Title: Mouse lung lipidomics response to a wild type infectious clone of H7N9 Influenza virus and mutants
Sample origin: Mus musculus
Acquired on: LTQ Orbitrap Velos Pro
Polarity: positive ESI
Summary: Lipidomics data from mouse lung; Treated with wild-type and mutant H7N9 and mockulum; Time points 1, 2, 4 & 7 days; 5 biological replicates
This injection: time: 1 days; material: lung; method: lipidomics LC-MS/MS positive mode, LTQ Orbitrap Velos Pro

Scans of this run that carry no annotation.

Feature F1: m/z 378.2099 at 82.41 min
99.039 : 20
100.087 : 12
113.127 : 8
115.099 : 9
248.150 : 11
253.260 : 7
289.287 : 7
290.251 : 16
301.153 : 9
318.204 : 23
319.126 : 11
320.143 : 16
321.252 : 7
332.318 : 8
333.301 : 12
334.240 : 7
336.293 : 14
342.365 : 10
343.248 : 11
359.363 : 17
360.313 : 100
361.177 : 81

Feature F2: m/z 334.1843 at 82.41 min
97.065 : 79
115.076 : 31
115.996 : 29
121.165 : 36
123.079 : 43
137.096 : 43
140.968 : 29
144.869 : 30
164.106 : 48
169.085 : 49
288.742 : 33
303.378 : 32
316.188 : 100
316.224 : 67

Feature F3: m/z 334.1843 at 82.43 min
97.121 : 28
99.038 : 15
100.988 : 29
109.063 : 16
111.142 : 21
113.097 : 35
115.063 : 25
123.037 : 21
141.081 : 13
149.042 : 32
155.132 : 18
167.021 : 34
169.119 : 26
171.109 : 53
183.140 : 11
256.076 : 16
274.185 : 20
276.146 : 16
299.117 : 34
306.232 : 11
316.198 : 100
317.198 : 96

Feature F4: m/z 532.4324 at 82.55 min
346.285 : 4
402.472 : 5
433.276 : 47
444.516 : 5
445.479 : 5
447.347 : 5
454.459 : 4
469.395 : 5
470.506 : 4
472.516 : 11
473.548 : 6
474.399 : 7
475.217 : 4
490.381 : 3
496.249 : 6
497.294 : 5
514.446 : 50
515.424 : 100
516.474 : 4

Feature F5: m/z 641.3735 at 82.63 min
194.978 : 40
255.191 : 11
283.207 : 29
311.189 : 15
405.336 : 19
409.357 : 11
425.210 : 15
447.324 : 14
469.353 : 19
498.722 : 11
509.416 : 11
511.398 : 18
567.284 : 11
581.385 : 35
582.800 : 18
583.543 : 23
599.453 : 13
605.493 : 17
606.520 : 11
622.697 : 37
623.551 : 100
624.476 : 34

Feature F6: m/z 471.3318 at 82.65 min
209.197 : 10
253.104 : 11
267.200 : 12
271.291 : 41
281.202 : 12
283.193 : 10
311.268 : 11
330.247 : 11
331.188 : 10
339.278 : 16
341.210 : 21
383.204 : 18
395.307 : 10
397.254 : 26
408.162 : 10
411.293 : 22
413.215 : 23
425.383 : 14
426.329 : 11
427.412 : 11
453.421 : 100
454.444 : 33

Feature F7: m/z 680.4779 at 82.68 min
487.109 : 4
550.588 : 4
568.460 : 5
592.470 : 5
603.468 : 4
605.524 : 4
606.464 : 9
608.506 : 4
617.763 : 5
619.833 : 7
620.594 : 8
622.579 : 11
623.608 : 6
624.482 : 40
625.464 : 4
627.014 : 14
635.352 : 7
644.838 : 9
645.733 : 6
661.882 : 7
662.570 : 100
663.479 : 35

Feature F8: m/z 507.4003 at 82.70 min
225.059 : 5
271.078 : 5
313.093 : 4
335.285 : 5
377.289 : 4
407.335 : 4
419.205 : 8
433.360 : 10
445.448 : 6
447.328 : 27
448.285 : 11
449.284 : 14
450.002 : 24
461.428 : 14
462.374 : 93
463.402 : 8
471.431 : 17
472.355 : 3
488.733 : 10
489.459 : 100
490.327 : 19
498.876 : 4

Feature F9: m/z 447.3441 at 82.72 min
85.096 : 20
99.066 : 17
141.046 : 70
148.924 : 5
289.140 : 100
307.156 : 34
431.105 : 8

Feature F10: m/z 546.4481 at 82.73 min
447.318 : 100
511.324 : 3
527.780 : 6
528.572 : 9
529.396 : 27

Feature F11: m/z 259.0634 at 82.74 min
109.145 : 8
111.038 : 7
149.106 : 5
151.159 : 13
153.000 : 5
156.867 : 14
159.093 : 6
171.066 : 7
175.039 : 5
184.203 : 7
185.193 : 9
189.095 : 7
198.817 : 27
201.145 : 11
203.163 : 11
213.148 : 16
216.899 : 64
227.162 : 6
231.164 : 7
240.246 : 7
241.085 : 100
242.084 : 39

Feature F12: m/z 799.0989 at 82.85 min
184.111 : 13
411.218 : 13
429.123 : 21
525.495 : 12
547.390 : 12
567.498 : 10
605.287 : 19
669.480 : 12
684.766 : 12
699.659 : 10
710.233 : 10
725.674 : 10
738.872 : 18
739.675 : 91
740.718 : 38
741.615 : 18
755.609 : 12
756.724 : 20
762.860 : 14
765.707 : 10
780.841 : 99
781.925 : 100

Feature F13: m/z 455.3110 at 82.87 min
209.157 : 10
251.164 : 12
261.134 : 10
265.145 : 12
267.129 : 17
295.201 : 9
307.177 : 12
315.252 : 21
323.102 : 10
325.236 : 27
329.328 : 16
359.066 : 9
367.263 : 20
381.312 : 19
395.354 : 30
397.280 : 14
399.332 : 11
409.475 : 10
419.376 : 12
437.253 : 100
438.320 : 48
446.792 : 9

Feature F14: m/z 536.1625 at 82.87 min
100.112 : 4
149.044 : 49
167.054 : 10
221.083 : 12
223.062 : 11
239.093 : 6
281.050 : 79
299.060 : 100
302.907 : 5
320.918 : 9
322.913 : 5
326.964 : 5
341.016 : 11
344.974 : 15
358.842 : 6
359.027 : 17
415.034 : 60
417.855 : 29
434.857 : 4
451.859 : 6
476.868 : 53
503.104 : 6

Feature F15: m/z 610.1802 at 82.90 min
100.112 : 4
149.044 : 19
167.055 : 4
221.083 : 33
239.093 : 16
266.997 : 5
281.049 : 16
283.262 : 11
285.008 : 36
299.060 : 21
344.975 : 5
355.068 : 100
400.982 : 13
415.034 : 9
418.993 : 7

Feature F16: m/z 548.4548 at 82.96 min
305.115 : 5
306.061 : 7
408.844 : 5
417.161 : 5
418.253 : 10
431.255 : 6
448.421 : 11
449.333 : 28
460.399 : 7
475.381 : 13
487.509 : 7
488.514 : 23
489.318 : 6
490.247 : 12
491.165 : 7
492.320 : 5
503.473 : 7
506.516 : 6
512.547 : 5
530.420 : 100
531.356 : 58
539.807 : 9

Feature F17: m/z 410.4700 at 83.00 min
216.984 : 69
279.113 : 5
280.271 : 7
311.301 : 5
323.222 : 6
336.245 : 6
350.258 : 29
351.236 : 15
352.338 : 9
368.350 : 5
369.210 : 6
374.333 : 12
375.363 : 6
392.306 : 100
393.311 : 49
394.058 : 6

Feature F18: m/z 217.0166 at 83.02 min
105.090 : 4
111.037 : 10
115.090 : 15
120.904 : 7
129.082 : 9
147.173 : 21
155.136 : 74
157.050 : 97
158.000 : 40
159.108 : 16
171.114 : 20
173.010 : 72
175.145 : 35
176.036 : 38
177.087 : 6
183.185 : 3
185.203 : 9
199.085 : 100
200.089 : 23

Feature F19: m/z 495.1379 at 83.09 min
259.059 : 100
435.329 : 5
439.232 : 33
476.456 : 5
477.403 : 9

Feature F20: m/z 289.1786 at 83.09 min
97.065 : 5
104.992 : 3
106.086 : 51
107.089 : 14
109.064 : 4
116.909 : 16
124.999 : 4
132.902 : 4
144.940 : 14
160.975 : 3
162.974 : 5
172.970 : 100
174.913 : 82
174.970 : 4
179.070 : 5
190.981 : 7
224.963 : 5
227.199 : 7
228.203 : 22
229.033 : 18
271.165 : 9
271.204 : 7

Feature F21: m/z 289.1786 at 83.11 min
95.104 : 6
106.098 : 36
107.117 : 12
161.030 : 4
171.153 : 4
185.080 : 6
191.112 : 6
193.095 : 6
204.986 : 10
207.127 : 5
227.245 : 11
228.270 : 25
229.008 : 65
229.946 : 14
231.139 : 10
243.251 : 15
244.137 : 6
245.211 : 7
247.162 : 14
253.189 : 6
271.130 : 100
272.149 : 27

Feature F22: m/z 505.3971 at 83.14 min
123.107 : 5
177.171 : 5
351.350 : 4
359.163 : 4
375.225 : 7
391.391 : 7
401.308 : 5
406.374 : 8
416.481 : 6
424.177 : 5
431.481 : 6
443.418 : 6
445.399 : 18
447.208 : 17
459.372 : 9
460.459 : 8
463.265 : 7
469.550 : 10
470.391 : 5
476.281 : 6
487.428 : 100
488.421 : 19

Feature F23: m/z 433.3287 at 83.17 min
85.105 : 32
99.063 : 13
127.071 : 64
141.064 : 59
148.940 : 18
208.926 : 4
210.946 : 8
275.080 : 100
287.965 : 3
289.097 : 90
293.167 : 30
307.189 : 19
318.945 : 8
320.920 : 64
321.955 : 5
322.933 : 50
345.145 : 6
373.302 : 4
375.347 : 4
414.390 : 3
415.362 : 22
416.261 : 9

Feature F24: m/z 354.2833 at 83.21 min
103.065 : 100
175.082 : 69
266.984 : 5
337.258 : 27

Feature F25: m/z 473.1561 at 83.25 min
100.112 : 5
103.075 : 21
116.967 : 16
123.041 : 4
134.978 : 4
181.083 : 5
195.035 : 100
195.097 : 5
197.077 : 4
207.096 : 3
209.077 : 7
237.082 : 37
255.119 : 9
267.119 : 9
281.134 : 6
296.942 : 9
325.162 : 5
341.155 : 8
361.156 : 11
399.196 : 4
417.218 : 17

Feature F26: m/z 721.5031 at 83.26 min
90.958 : 5
100.110 : 7
123.041 : 11
134.048 : 5
141.155 : 4
178.096 : 6
181.083 : 8
184.072 : 100
185.076 : 14
253.140 : 6
271.957 : 6
282.696 : 5
381.849 : 5
390.259 : 6
504.402 : 5
549.267 : 6
590.982 : 7
591.391 : 6

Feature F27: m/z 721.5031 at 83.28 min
184.100 : 25
419.310 : 13
455.320 : 10
469.438 : 19
475.406 : 14
517.341 : 13
532.904 : 11
533.518 : 12
535.597 : 10
559.405 : 11
573.572 : 12
591.487 : 12
623.733 : 11
647.469 : 27
659.663 : 12
661.420 : 80
662.297 : 21
663.353 : 24
676.713 : 10
685.651 : 11
702.933 : 11
703.678 : 100

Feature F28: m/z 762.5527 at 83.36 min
100.112 : 100
184.072 : 75
495.263 : 8
551.325 : 14
607.388 : 11

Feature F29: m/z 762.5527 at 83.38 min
183.979 : 14
607.442 : 10
663.450 : 100
664.101 : 7
744.758 : 5

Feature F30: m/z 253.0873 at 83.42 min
100.112 : 5
108.926 : 45
109.101 : 3
116.967 : 5
126.936 : 11
132.962 : 16
150.973 : 5
168.983 : 100
179.067 : 3
195.035 : 7
211.030 : 24
235.167 : 5

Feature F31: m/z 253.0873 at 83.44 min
168.951 : 7
179.091 : 3
192.983 : 15
194.984 : 22
197.095 : 3
207.233 : 8
210.991 : 100
217.111 : 10
235.167 : 49

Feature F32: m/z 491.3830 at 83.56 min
211.105 : 4
255.117 : 5
295.236 : 4
329.183 : 5
361.120 : 6
373.384 : 4
391.326 : 9
392.382 : 8
403.305 : 19
407.377 : 5
417.264 : 8
419.317 : 5
431.323 : 39
433.323 : 17
435.282 : 13
445.409 : 9
446.425 : 5
447.459 : 5
449.848 : 15
455.270 : 15
473.330 : 100
474.156 : 15

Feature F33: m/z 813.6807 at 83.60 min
184.015 : 100
184.833 : 5
627.635 : 5
628.633 : 17
673.720 : 3
751.824 : 4
753.671 : 11
754.750 : 6
755.765 : 6
777.734 : 4
795.087 : 4
795.761 : 34
796.625 : 7

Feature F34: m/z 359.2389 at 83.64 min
109.051 : 8
123.112 : 11
179.156 : 8
205.225 : 10
211.078 : 12
233.226 : 9
247.208 : 11
255.163 : 8
269.086 : 10
271.053 : 27
275.269 : 9
285.165 : 27
299.069 : 48
303.128 : 10
313.249 : 15
314.151 : 9
315.210 : 15
316.920 : 14
323.226 : 12
331.112 : 13
341.189 : 100
342.224 : 65

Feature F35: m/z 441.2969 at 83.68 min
239.181 : 8
253.111 : 14
255.191 : 8
259.022 : 9
269.207 : 28
283.176 : 27
287.311 : 14
295.160 : 8
301.338 : 9
309.233 : 14
311.196 : 20
315.198 : 19
353.184 : 11
367.179 : 27
381.342 : 36
383.241 : 22
395.335 : 9
399.211 : 13
405.354 : 12
423.267 : 100
424.386 : 25
432.528 : 8

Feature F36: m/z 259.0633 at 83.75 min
111.114 : 7
131.030 : 6
139.139 : 4
147.153 : 7
156.979 : 15
159.167 : 5
163.039 : 5
167.118 : 5
177.027 : 8
199.111 : 24
199.907 : 7
201.155 : 8
203.058 : 5
211.238 : 7
213.069 : 5
215.226 : 14
217.108 : 58
227.230 : 9
230.270 : 8
231.246 : 5
241.146 : 100
242.223 : 35

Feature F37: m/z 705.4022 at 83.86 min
103.871 : 3
117.967 : 3
120.153 : 3
123.041 : 5
137.055 : 5
181.082 : 4
184.072 : 47
186.077 : 4
197.077 : 5
225.810 : 3
237.108 : 5
251.124 : 5
255.119 : 5
259.063 : 100
266.871 : 3
269.132 : 4
358.207 : 4
453.218 : 9
469.326 : 21
579.354 : 15
705.394 : 7

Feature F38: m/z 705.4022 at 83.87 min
184.045 : 6
259.030 : 51
469.374 : 100
517.558 : 4
559.580 : 4
579.422 : 8
631.590 : 5
645.439 : 11
647.589 : 4
686.881 : 5
687.640 : 22

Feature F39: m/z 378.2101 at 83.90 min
85.098 : 7
99.045 : 14
101.064 : 7
113.129 : 10
115.084 : 9
123.026 : 12
141.096 : 6
248.284 : 12
290.293 : 9
291.190 : 6
315.259 : 9
318.197 : 25
319.246 : 10
320.363 : 6
333.371 : 9
336.301 : 11
342.058 : 8
343.167 : 23
359.306 : 13
360.273 : 100
361.279 : 61
362.173 : 6

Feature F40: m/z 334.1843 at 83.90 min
95.085 : 32
97.064 : 54
99.043 : 49
110.102 : 31
113.059 : 44
123.080 : 49
140.163 : 36
149.123 : 32
151.975 : 39
166.907 : 31
221.056 : 27
274.179 : 65
316.190 : 100
316.227 : 72

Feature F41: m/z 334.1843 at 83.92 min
97.118 : 30
99.001 : 15
101.126 : 39
109.106 : 20
111.032 : 12
113.090 : 13
115.006 : 20
123.100 : 24
149.055 : 20
167.115 : 27
169.107 : 26
171.119 : 34
257.200 : 11
274.156 : 18
276.238 : 16
289.312 : 10
292.165 : 10
298.290 : 11
299.248 : 23
306.346 : 10
316.193 : 71
317.147 : 100

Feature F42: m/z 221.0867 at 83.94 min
102.952 : 1
104.968 : 3
116.968 : 2
118.983 : 32
132.999 : 2
160.926 : 2
161.030 : 29
179.040 : 8
221.087 : 100

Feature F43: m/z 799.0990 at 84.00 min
184.039 : 12
411.011 : 18
429.184 : 14
445.400 : 9
523.636 : 9
543.534 : 9
605.057 : 13
616.878 : 11
657.667 : 13
669.604 : 10
710.823 : 16
724.921 : 13
737.790 : 14
738.899 : 17
739.671 : 78
740.778 : 50
741.841 : 15
755.628 : 21
763.710 : 12
768.122 : 9
780.788 : 71
781.744 : 100

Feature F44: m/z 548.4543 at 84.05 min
95.086 : 5
97.101 : 5
100.112 : 100
101.115 : 9
138.100 : 5
173.967 : 4
251.073 : 5
286.820 : 4
305.136 : 7
320.681 : 5
357.167 : 4
516.953 : 4
531.491 : 4

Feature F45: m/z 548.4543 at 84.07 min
305.211 : 16
306.084 : 17
312.231 : 9
417.328 : 9
418.320 : 19
448.398 : 23
449.419 : 47
451.254 : 8
461.377 : 10
474.489 : 11
475.422 : 26
485.434 : 9
488.453 : 49
489.502 : 13
490.358 : 15
491.368 : 13
503.435 : 9
512.373 : 17
529.561 : 11
530.479 : 100
531.458 : 74
532.187 : 8

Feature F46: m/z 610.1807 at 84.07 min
100.112 : 5
147.065 : 3
149.044 : 44
167.054 : 8
221.083 : 50
225.042 : 6
239.093 : 26
255.230 : 3
266.997 : 15
268.977 : 5
281.049 : 28
283.262 : 23
285.008 : 100
299.060 : 38
311.294 : 3
326.963 : 4
344.974 : 17
355.068 : 76
400.983 : 27
415.034 : 5
418.993 : 13

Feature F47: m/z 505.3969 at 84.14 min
269.248 : 7
283.094 : 5
319.203 : 7
323.207 : 6
332.256 : 6
357.427 : 7
361.313 : 12
375.460 : 7
405.434 : 7
417.339 : 11
418.193 : 7
445.350 : 17
447.362 : 18
448.270 : 12
459.419 : 6
460.361 : 15
463.527 : 7
469.471 : 11
487.348 : 100
488.415 : 23
496.958 : 12
505.398 : 72

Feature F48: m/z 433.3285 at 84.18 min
98.984 : 100
149.022 : 36
208.952 : 13
210.949 : 18

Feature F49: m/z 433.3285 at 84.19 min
85.091 : 31
99.073 : 16
127.019 : 63
141.050 : 64
148.919 : 20
208.932 : 7
210.861 : 5
273.810 : 4
275.051 : 98
289.042 : 100
293.100 : 33
307.125 : 21
318.903 : 8
320.896 : 65
321.945 : 3
322.879 : 49
343.209 : 3
345.075 : 7
373.281 : 7
375.303 : 4
415.351 : 28
416.220 : 10

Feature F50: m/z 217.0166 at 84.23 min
125.082 : 3
129.042 : 4
144.997 : 5
147.144 : 16
155.035 : 45
157.138 : 59
158.120 : 14
159.197 : 11
160.105 : 4
161.171 : 9
172.038 : 4
173.046 : 51
173.901 : 7
175.090 : 19
176.026 : 24
182.053 : 3
183.113 : 4
189.219 : 7
193.933 : 4
198.188 : 7
199.061 : 100
199.982 : 11

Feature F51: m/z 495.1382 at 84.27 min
259.064 : 100
327.077 : 4
383.139 : 19
439.201 : 32

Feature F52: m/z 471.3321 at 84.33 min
209.039 : 37
211.124 : 14
237.039 : 23
255.069 : 15
267.143 : 21
270.284 : 40
271.226 : 47
281.116 : 18
282.979 : 15
323.195 : 24
325.234 : 15
327.227 : 14
330.197 : 31
331.239 : 27
339.163 : 23
341.180 : 21
383.179 : 21
397.229 : 35
411.277 : 58
413.232 : 41
453.367 : 100
454.320 : 46

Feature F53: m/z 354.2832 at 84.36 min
103.031 : 100
175.066 : 70
267.001 : 6
336.374 : 7
337.207 : 31

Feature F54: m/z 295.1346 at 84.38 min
123.141 : 9
137.105 : 4
149.107 : 10
169.001 : 3
177.167 : 5
179.145 : 3
181.118 : 6
193.130 : 4
206.957 : 15
209.136 : 3
217.165 : 4
221.180 : 7
225.208 : 3
235.111 : 18
237.060 : 93
241.288 : 3
249.199 : 9
253.073 : 9
259.282 : 10
276.337 : 5
277.228 : 100
278.116 : 7

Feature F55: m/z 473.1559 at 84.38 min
100.111 : 4
103.075 : 10
104.078 : 3
116.967 : 18
123.041 : 3
181.082 : 3
195.035 : 100
195.098 : 3
209.077 : 4
237.082 : 41
253.139 : 3
255.119 : 5
267.119 : 8
281.134 : 4
296.940 : 8
361.155 : 11
399.195 : 3
417.216 : 12

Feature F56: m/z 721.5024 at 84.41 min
99.045 : 6
123.041 : 12
137.057 : 8
146.982 : 6
181.082 : 10
184.072 : 100
185.076 : 13
376.164 : 5
551.860 : 6

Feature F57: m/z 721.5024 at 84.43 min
184.049 : 22
459.191 : 11
485.364 : 10
547.482 : 14
559.476 : 14
578.643 : 13
589.557 : 18
591.464 : 19
603.672 : 11
607.461 : 15
623.513 : 20
633.462 : 16
647.603 : 16
660.974 : 17
661.603 : 70
663.590 : 23
665.542 : 16
676.687 : 11
685.735 : 11
702.824 : 16
703.582 : 100
704.580 : 16

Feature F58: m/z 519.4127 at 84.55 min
253.169 : 8
255.139 : 11
267.178 : 6
313.224 : 8
327.111 : 10
387.258 : 9
403.221 : 7
431.432 : 9
434.660 : 6
445.345 : 12
447.362 : 6
457.478 : 11
459.481 : 28
461.482 : 20
473.447 : 5
474.372 : 9
483.453 : 10
484.343 : 7
500.445 : 9
501.446 : 100
502.340 : 19
503.117 : 11

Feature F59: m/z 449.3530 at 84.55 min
95.085 : 5
97.101 : 4
100.111 : 6
109.101 : 7
114.034 : 3
117.024 : 3
123.041 : 4
123.116 : 8
123.835 : 3
137.132 : 4
145.029 : 3
149.022 : 7
150.026 : 5
172.007 : 3
283.805 : 3
309.289 : 3
324.310 : 3
389.227 : 3
416.055 : 3
431.316 : 6
449.357 : 100

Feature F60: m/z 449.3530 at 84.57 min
85.096 : 24
99.083 : 25
141.092 : 78
142.100 : 62
143.128 : 20
149.032 : 5
289.208 : 31
290.171 : 77
291.155 : 100
307.256 : 12
308.213 : 26
309.189 : 36
319.224 : 5
335.301 : 6
361.303 : 9
389.382 : 36
391.252 : 15
403.354 : 8
430.337 : 6
431.405 : 96
432.342 : 14
433.115 : 36

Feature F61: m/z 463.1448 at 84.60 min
403.328 : 7
405.228 : 3
444.359 : 5
445.498 : 39
446.164 : 100

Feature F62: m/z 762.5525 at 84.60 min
100.112 : 100
184.072 : 76
495.263 : 8
551.325 : 15
607.388 : 11

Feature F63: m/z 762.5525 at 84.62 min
183.992 : 16
607.399 : 8
663.448 : 100
743.846 : 3
744.759 : 8
745.729 : 3
